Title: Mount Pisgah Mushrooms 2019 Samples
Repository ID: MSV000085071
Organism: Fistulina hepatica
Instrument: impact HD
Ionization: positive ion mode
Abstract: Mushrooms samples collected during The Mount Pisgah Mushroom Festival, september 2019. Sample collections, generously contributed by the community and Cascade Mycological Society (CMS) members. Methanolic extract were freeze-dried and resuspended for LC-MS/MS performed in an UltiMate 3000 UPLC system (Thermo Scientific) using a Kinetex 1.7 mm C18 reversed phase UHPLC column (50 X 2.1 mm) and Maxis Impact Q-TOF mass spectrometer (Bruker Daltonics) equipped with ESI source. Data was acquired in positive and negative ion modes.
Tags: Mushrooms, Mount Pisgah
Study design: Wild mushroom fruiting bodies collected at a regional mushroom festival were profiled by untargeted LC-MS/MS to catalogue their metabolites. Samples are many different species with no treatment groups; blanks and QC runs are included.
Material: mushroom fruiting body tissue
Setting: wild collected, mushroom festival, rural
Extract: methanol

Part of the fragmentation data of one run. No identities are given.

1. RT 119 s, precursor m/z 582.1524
mass/charge I
130.026 12
131.022 6
136.015 12
139.995 6
170.008 4
177.014 100
178.017 10
179.013 5
185.019 4
193.044 5
211.056 5
215.031 4
231.028 62
232.030 5
235.006 17
243.028 29
244.032 6
245.043 20
265.016 4
271.007 6
288.052 9
306.066 11
379.175 6
421.078 30
422.081 6
475.092 11
550.126 12
551.126 4

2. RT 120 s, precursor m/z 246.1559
mass/charge I
70.035 7
85.000 100
86.003 6
86.069 6
87.009 2
102.029 2
112.062 8
119.007 2
136.038 18
144.079 9
156.057 2
187.078 9
216.049 2
246.155 12

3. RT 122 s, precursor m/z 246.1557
mass/charge I
70.034 4
85.000 100
86.005 3
86.068 4
112.062 5
136.039 11
144.080 9
187.078 8
188.077 2
246.155 12

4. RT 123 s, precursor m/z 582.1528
mass/charge I
112.062 19
130.026 13
136.016 14
139.994 7
142.012 5
170.005 8
177.014 100
178.015 9
211.006 8
211.055 7
231.028 66
232.028 8
235.006 17
243.029 46
244.032 9
244.113 6
245.045 26
271.008 10
288.052 11
306.064 9
325.092 12
379.176 19
380.178 5
421.078 31
423.081 5
475.094 13
476.089 6
550.124 12

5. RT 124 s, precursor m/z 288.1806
mass/charge I
69.038 4
84.053 26
86.068 100
87.071 5
104.045 46
130.041 9
130.061 15
143.056 6
144.059 52
144.081 38
145.066 5
146.043 4
154.044 6
156.061 13
157.063 4
157.113 8
165.064 5
167.056 4
169.064 5
170.074 5
171.077 5
175.089 33
182.039 5
212.091 5
215.077 4
230.071 4
271.094 4
272.084 7

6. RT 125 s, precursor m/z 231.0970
mass/charge I
99.017 6
118.040 6
130.041 20
142.046 3
143.051 47
144.056 10
146.038 8
154.044 15
156.060 11
157.068 10
158.076 100
159.078 9
167.053 3
168.060 30
169.067 6
170.074 3
172.055 3
188.051 4
196.059 2

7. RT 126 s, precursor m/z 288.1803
mass/charge I
84.052 6
86.068 100
87.071 5
98.030 7
104.044 62
129.079 5
130.063 12
135.002 5
142.063 5
143.104 7
144.058 53
145.061 7
145.077 7
154.043 9
156.059 14
157.064 7
157.112 26
158.064 6
168.038 5
169.048 7
170.056 8
171.072 14
175.033 5
175.088 31
176.090 6
182.040 13
185.110 8
198.080 6

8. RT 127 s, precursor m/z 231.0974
mass/charge I
118.040 5
130.042 22
131.047 3
143.051 41
144.058 12
146.039 11
154.043 13
156.060 8
157.067 10
158.075 100
159.079 10
167.053 5
168.061 35
169.066 5
170.073 3
188.052 4
196.058 3
214.069 4

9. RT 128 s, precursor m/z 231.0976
mass/charge I
118.040 7
130.041 17
143.051 46
144.058 11
146.038 12
154.044 13
155.049 2
156.059 10
157.067 10
158.076 100
159.078 10
167.052 6
168.061 39
169.066 6
170.076 2
172.056 3
188.053 5
196.060 2
214.070 4

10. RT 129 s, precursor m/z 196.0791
mass/charge I
70.035 13
80.021 5
81.029 3
84.051 2
94.037 10
95.044 6
99.017 8
107.025 2
108.053 6
109.003 13
109.026 12
110.034 10
117.032 4
122.034 3
122.072 11
123.043 7
128.047 5
132.057 3
134.073 13
135.058 2
136.053 8
140.050 3
150.070 100
151.074 11
152.087 9
178.067 8
179.067 3
196.079 46

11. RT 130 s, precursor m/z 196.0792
mass/charge I
69.004 2
70.035 10
80.020 3
81.004 3
94.038 11
99.018 4
108.056 5
109.004 12
109.027 10
110.033 9
114.030 2
117.033 4
122.036 3
122.073 7
123.044 9
127.013 3
128.047 8
132.056 5
134.074 12
135.056 2
136.052 5
150.070 100
151.073 9
152.085 11
178.066 6
196.079 48

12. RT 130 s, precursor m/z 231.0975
mass/charge I
116.046 2
118.039 4
128.043 2
129.045 3
130.041 16
132.058 2
142.044 2
143.052 41
144.056 11
146.038 13
147.039 2
154.044 10
155.046 3
156.060 11
157.068 11
158.076 100
159.079 13
167.053 4
168.060 32
169.066 5
170.074 3
172.057 4
188.053 5
196.058 2
214.069 3

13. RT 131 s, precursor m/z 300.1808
mass/charge I
70.035 61
72.049 6
84.016 6
84.049 6
86.068 40
113.046 6
116.045 23
129.046 8
129.080 9
132.056 7
132.079 22
141.079 42
152.084 6
157.112 8
163.018 10
169.077 16
169.114 12
185.063 9
185.987 7
187.088 7
192.087 11
209.086 7
219.075 6
229.139 100
230.142 12
254.064 6
255.098 26
256.101 8

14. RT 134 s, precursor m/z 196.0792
mass/charge I
70.036 21
80.022 3
84.055 3
94.038 6
99.016 5
103.027 3
106.043 4
108.057 4
109.001 11
109.027 6
110.036 6
117.034 3
121.053 3
122.071 9
123.042 4
124.092 3
128.047 5
129.044 3
134.073 8
135.076 3
136.055 5
138.045 4
150.070 100
151.075 8
152.086 4
178.069 6
178.104 4
196.080 27

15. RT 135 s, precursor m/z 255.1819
mass/charge I
79.025 6
91.026 6
93.041 4
95.058 4
105.043 13
107.061 20
110.046 4
120.059 4
123.057 4
123.094 5
133.078 18
145.080 4
151.017 16
151.090 100
152.093 6
159.098 4
170.077 5
180.014 5
180.062 8
181.065 4
194.076 7
208.095 33
209.103 80
210.107 11
219.048 4
236.093 25
237.091 7
253.119 67

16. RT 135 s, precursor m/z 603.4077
mass/charge I
86.069 5
116.047 7
126.032 7
129.079 6
136.053 5
139.994 6
185.112 6
187.125 10
195.094 15
199.086 5
213.106 13
215.122 6
243.030 5
281.087 5
310.163 63
311.168 15
313.119 5
313.187 100
314.194 21
318.188 6
338.195 10
340.177 16
360.157 5
407.221 22
504.279 9
509.084 11
601.329 9
601.363 7

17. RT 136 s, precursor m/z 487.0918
mass/charge I
86.068 10
102.028 7
111.996 8
139.994 52
167.991 20
169.023 13
197.023 8
215.031 14
215.122 24
227.085 18
243.029 35
243.119 15
245.099 9
285.154 8
305.196 6
337.094 17
355.108 15
364.107 6
365.094 17
382.115 7
383.107 13
400.131 7
411.102 17
428.128 14
430.138 9
446.140 100
474.136 41
484.271 8

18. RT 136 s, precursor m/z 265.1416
mass/charge I
72.050 66
85.000 18
103.027 12
105.007 8
120.056 100
121.061 7
122.047 4
123.019 4
131.026 13
135.021 4
136.039 4
137.038 4
143.026 6
146.038 4
147.024 5
149.037 9
153.082 7
161.040 16
162.034 5
164.051 19
165.035 4
166.066 26
178.070 5
189.072 12
193.032 5
203.090 5
218.066 5
220.117 6

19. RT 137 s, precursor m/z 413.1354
mass/charge I
120.041 4
136.039 100
137.041 6
162.021 73
163.023 7
244.046 2
262.057 17
281.087 33
282.090 4
290.053 2
308.065 6

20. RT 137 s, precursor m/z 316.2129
mass/charge I
69.041 4
70.034 5
72.050 16
84.015 3
86.068 100
87.072 5
91.028 4
104.043 5
120.056 5
131.027 7
136.052 5
141.082 3
142.101 7
143.097 4
159.092 3
163.018 3
171.130 18
173.108 12
187.089 6
187.126 14
199.162 25
202.092 4
203.121 6
205.101 7
218.065 4
239.125 6
268.048 4
314.187 3

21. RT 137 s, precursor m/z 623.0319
mass/charge I
289.929 4
290.915 4
331.945 8
351.950 6
393.965 16
395.959 4
413.973 8
415.966 10
455.982 14
457.983 5
475.990 12
477.985 32
540.004 77
541.005 8
558.016 21
623.031 100

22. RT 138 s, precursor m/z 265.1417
mass/charge I
70.036 3
72.051 17
84.051 3
85.000 100
86.004 7
105.007 30
116.046 2
120.056 38
121.056 4
122.046 3
123.020 6
123.068 5
129.053 2
131.026 3
135.069 4
136.040 2
144.080 8
149.084 2
153.081 20
161.038 3
164.052 3
166.067 4
207.047 13
218.066 3

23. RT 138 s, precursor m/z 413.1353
mass/charge I
86.068 3
110.046 3
120.041 5
127.012 2
136.039 100
137.041 8
144.080 4
162.020 70
163.023 7
185.147 2
201.107 2
213.106 3
262.058 10
281.087 30
282.090 4
308.063 3
398.151 2

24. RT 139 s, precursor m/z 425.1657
mass/charge I
70.035 80
86.070 8
110.046 13
112.061 100
113.062 8
114.073 11
116.046 7
120.056 13
136.040 38
144.042 7
156.053 7
158.070 7
164.050 13
173.075 8
183.130 18
185.075 8
192.083 19
195.094 11
207.094 25
211.126 10
213.106 29
229.139 16
235.089 9
310.164 10
314.080 21
409.213 20
423.220 10
425.162 8

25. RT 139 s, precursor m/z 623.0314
mass/charge I
125.968 4
289.931 5
331.945 7
351.952 6
391.968 4
393.963 15
395.961 4
413.970 13
415.968 11
455.984 16
457.979 4
475.989 16
477.985 30
478.984 4
540.004 80
541.006 8
558.015 23
623.032 100

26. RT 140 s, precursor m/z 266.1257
mass/charge I
85.000 100
86.004 2
105.007 24
123.020 4
129.053 2
136.038 6
144.080 8
153.080 6
207.048 11
218.066 3
266.125 6

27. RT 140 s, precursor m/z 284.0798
mass/charge I
136.039 2
160.019 5
210.075 3
238.072 100
239.075 14
284.079 18

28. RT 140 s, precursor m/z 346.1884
mass/charge I
70.034 9
84.017 20
84.052 5
86.032 3
86.068 100
87.072 3
102.028 14
116.045 17
129.077 10
130.041 4
142.065 6
144.044 50
144.079 12
147.089 3
155.059 6
157.113 57
158.096 4
158.115 3
162.055 58
163.019 4
167.096 4
185.110 5
199.164 16
201.108 6
215.085 5
215.122 9
233.135 4
275.147 5

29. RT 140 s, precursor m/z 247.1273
mass/charge I
70.035 50
84.052 2
84.999 3
86.068 30
95.021 2
95.033 2
103.028 3
112.062 42
118.040 3
119.012 8
120.055 5
129.049 2
129.081 2
135.007 2
136.038 100
137.026 3
137.041 4
142.042 2
159.046 2
171.047 8
172.998 2
188.073 16
189.077 3
217.082 2
233.059 5
247.127 3

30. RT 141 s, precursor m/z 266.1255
mass/charge I
79.025 2
84.052 6
85.000 100
105.008 25
106.011 3
112.061 2
120.056 5
122.047 2
123.019 6
128.046 6
136.017 2
136.039 10
144.079 10
145.081 3
152.049 2
154.029 3
162.034 5
169.052 2
182.027 2
207.048 11
218.065 10
219.064 2
266.124 5

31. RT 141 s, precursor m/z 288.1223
mass/charge I
118.041 3
130.042 5
144.058 8
146.038 15
155.052 2
156.060 6
167.053 2
168.061 19
169.063 3
170.077 100
171.080 11
180.062 36
181.066 6
182.078 10
186.073 9
188.052 15
197.090 2
198.073 30
199.076 4
208.059 13
210.075 11
211.076 2
215.101 13
225.086 25
226.088 3
236.056 4
253.082 2
271.094 7

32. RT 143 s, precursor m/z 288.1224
mass/charge I
86.068 3
118.041 5
129.047 3
130.042 6
144.058 8
146.038 15
155.052 3
156.060 7
167.052 5
168.061 18
169.064 4
170.076 100
171.080 12
180.062 36
181.066 4
182.077 10
186.073 6
188.052 17
197.089 3
198.074 22
199.077 6
208.058 13
210.074 10
215.101 9
225.087 23
226.077 3
236.054 3
271.096 6

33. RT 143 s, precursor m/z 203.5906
mass/charge I
84.051 11
110.044 11
115.030 14
116.041 10
117.047 14
123.049 22
127.074 54
130.043 11
131.049 22
134.038 19
135.049 32
136.039 32
137.047 15
138.038 15
142.052 100
143.055 19
145.046 28
146.038 22
147.022 11
149.050 16
150.039 13
151.059 86
158.054 17
163.066 11
165.058 19
171.060 14
174.065 21
200.054 22

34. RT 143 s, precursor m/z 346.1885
mass/charge I
72.051 13
84.016 18
84.052 19
86.068 100
102.028 27
104.044 39
116.047 10
120.056 8
127.063 22
129.079 31
132.079 9
141.079 26
142.063 9
146.095 10
152.049 15
155.061 31
158.096 29
169.076 16
170.099 10
183.058 8
183.095 10
186.103 22
187.089 10
201.106 21
215.086 63
215.123 54
243.118 12
250.071 12

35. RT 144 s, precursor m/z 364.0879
mass/charge I
168.975 2
261.019 100
262.022 12
263.017 5
277.015 3
320.096 12

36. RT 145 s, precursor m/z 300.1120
mass/charge I
72.051 22
84.050 2
86.069 8
87.016 8
91.025 3
103.028 2
105.007 3
115.028 5
117.045 2
130.063 12
132.079 4
143.095 46
144.059 7
162.036 3
163.043 3
168.060 6
169.068 8
171.094 3
196.058 4
214.070 100
215.072 10
216.074 2
231.159 4
237.080 3
252.050 9
272.055 2
298.097 3
300.111 25

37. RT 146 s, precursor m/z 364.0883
mass/charge I
120.056 9
168.975 2
238.118 5
261.019 100
262.023 13
263.017 4
277.017 3
286.999 5
305.013 3
320.097 12

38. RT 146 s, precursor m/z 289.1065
mass/charge I
130.042 4
144.060 3
146.038 5
155.052 3
156.059 8
167.053 4
168.061 19
169.066 3
170.077 100
171.080 11
180.062 24
181.067 4
182.077 10
184.056 4
186.073 4
188.053 5
198.074 8
208.058 6
210.075 13
212.054 5
216.086 30
217.089 3
225.087 3
226.071 10
254.068 2
272.079 8

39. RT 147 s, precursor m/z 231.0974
mass/charge I
70.035 3
115.026 3
117.035 3
118.041 9
130.042 25
131.047 2
132.058 2
141.046 4
142.043 4
143.051 43
144.056 9
146.038 7
154.044 14
155.051 3
156.058 10
157.069 9
158.075 100
159.078 13
167.051 5
168.061 35
169.067 10
170.042 3
170.075 4
183.073 19
184.076 3
188.052 4
214.068 4
229.089 3

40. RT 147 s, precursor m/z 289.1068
mass/charge I
130.042 4
144.058 3
146.038 5
155.052 4
156.059 9
167.053 5
168.061 20
169.066 4
170.077 100
171.080 11
180.062 24
181.066 4
182.077 8
184.057 4
186.072 3
188.052 5
198.074 8
208.059 6
210.075 12
212.054 5
216.086 23
217.089 3
225.086 3
226.071 8
272.080 6

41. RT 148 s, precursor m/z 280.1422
mass/charge I
70.035 4
79.027 2
84.053 9
85.000 100
86.003 4
91.027 25
103.029 5
112.060 2
120.056 51
129.052 4
131.037 2
144.079 15
146.037 2
147.022 2
158.096 3
161.041 2
165.035 7
166.066 2
190.066 3
199.071 2
205.087 2
219.088 3
221.066 6
222.069 3
246.106 2
250.091 2
264.106 2
280.141 16

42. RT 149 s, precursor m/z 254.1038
mass/charge I
167.053 1
180.062 4
181.069 2
182.074 1
194.077 1
208.095 3
209.103 26
210.107 5
211.113 1
225.063 1
226.070 1
236.092 5
237.095 1
238.071 3
239.077 1
254.104 100

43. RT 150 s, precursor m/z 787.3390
mass/charge I
86.032 12
113.046 12
114.030 9
127.015 11
131.058 58
149.070 10
212.075 8
226.103 11
229.103 6
239.088 6
257.100 73
258.103 10
275.112 34
276.114 5
369.169 11
383.138 9
387.180 36
388.183 8
405.192 28
406.194 6
513.217 25
514.220 7
531.227 43
532.231 12
643.294 6
661.305 24
662.307 8
787.339 100

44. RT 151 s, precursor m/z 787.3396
mass/charge I
86.032 16
113.046 16
114.030 12
127.015 15
131.058 72
149.071 10
212.076 10
226.103 13
229.103 13
239.088 8
243.131 6
257.100 81
258.103 11
275.111 38
369.170 11
383.137 15
387.180 44
388.181 9
405.192 29
406.194 6
513.217 26
514.220 7
531.228 41
532.231 12
643.295 7
661.305 23
662.308 7
787.339 100

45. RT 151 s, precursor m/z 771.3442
mass/charge I
86.032 6
115.062 13
127.016 10
131.058 21
196.080 36
213.107 6
229.104 6
241.104 25
257.100 25
259.115 26
275.112 9
353.174 9
354.160 6
367.142 15
371.185 40
372.186 9
387.180 10
389.196 19
405.192 5
497.222 25
498.222 7
513.214 7
515.233 44
516.236 11
627.299 8
645.309 21
646.312 7
771.345 100

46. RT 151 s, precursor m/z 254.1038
mass/charge I
167.053 1
176.051 1
180.062 4
181.069 3
182.073 1
193.071 1
194.064 2
208.092 3
209.103 25
210.108 5
211.112 1
225.063 1
226.071 1
236.093 6
237.094 1
238.072 3
239.078 1
254.104 100

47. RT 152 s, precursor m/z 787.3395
mass/charge I
86.031 12
113.045 7
127.014 6
131.058 27
211.092 5
212.076 6
226.103 6
229.103 28
239.089 5
257.100 35
258.102 6
275.112 33
276.114 5
369.170 13
383.136 15
387.181 34
388.181 8
405.191 20
485.219 6
513.216 31
514.220 7
531.229 41
532.233 12
643.294 10
661.305 17
662.305 6
769.329 9
787.338 100

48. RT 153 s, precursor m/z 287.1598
mass/charge I
70.035 41
85.036 22
86.032 7
95.033 7
112.062 33
114.078 8
115.061 16
116.046 73
128.058 8
130.074 18
153.117 17
156.058 13
158.072 47
170.076 10
174.067 26
175.100 60
181.115 18
182.098 19
184.115 30
198.073 7
200.109 9
224.125 7
227.123 17
228.108 61
229.112 8
243.167 7
285.154 15
287.159 100

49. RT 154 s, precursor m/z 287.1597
mass/charge I
70.035 13
86.068 6
116.046 11
128.058 5
130.073 5
146.096 6
153.118 11
156.059 14
158.071 6
167.051 5
168.061 21
170.077 100
171.080 6
174.068 15
175.098 9
180.062 23
181.115 10
182.078 11
182.099 10
184.115 5
198.073 7
210.075 13
216.086 28
226.072 9
227.124 7
228.107 9
272.078 6
287.159 16

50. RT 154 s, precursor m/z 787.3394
mass/charge I
86.032 13
113.046 7
114.029 6
127.017 8
131.059 43
149.070 7
226.106 9
229.103 21
239.090 7
243.129 6
257.100 42
275.111 45
276.115 7
369.170 12
370.157 7
383.138 7
387.181 34
388.181 12
405.191 23
406.196 8
513.217 23
514.219 8
531.227 37
532.230 14
643.295 8
661.301 32
662.309 13
787.339 100

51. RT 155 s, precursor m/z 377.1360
mass/charge I
81.015 4
86.068 5
120.056 4
127.026 11
172.068 17
198.049 6
200.064 7
216.061 8
217.063 2
243.073 100
244.076 13
250.072 4
329.119 15
330.125 3
331.135 6
359.125 4
375.127 59
377.137 35
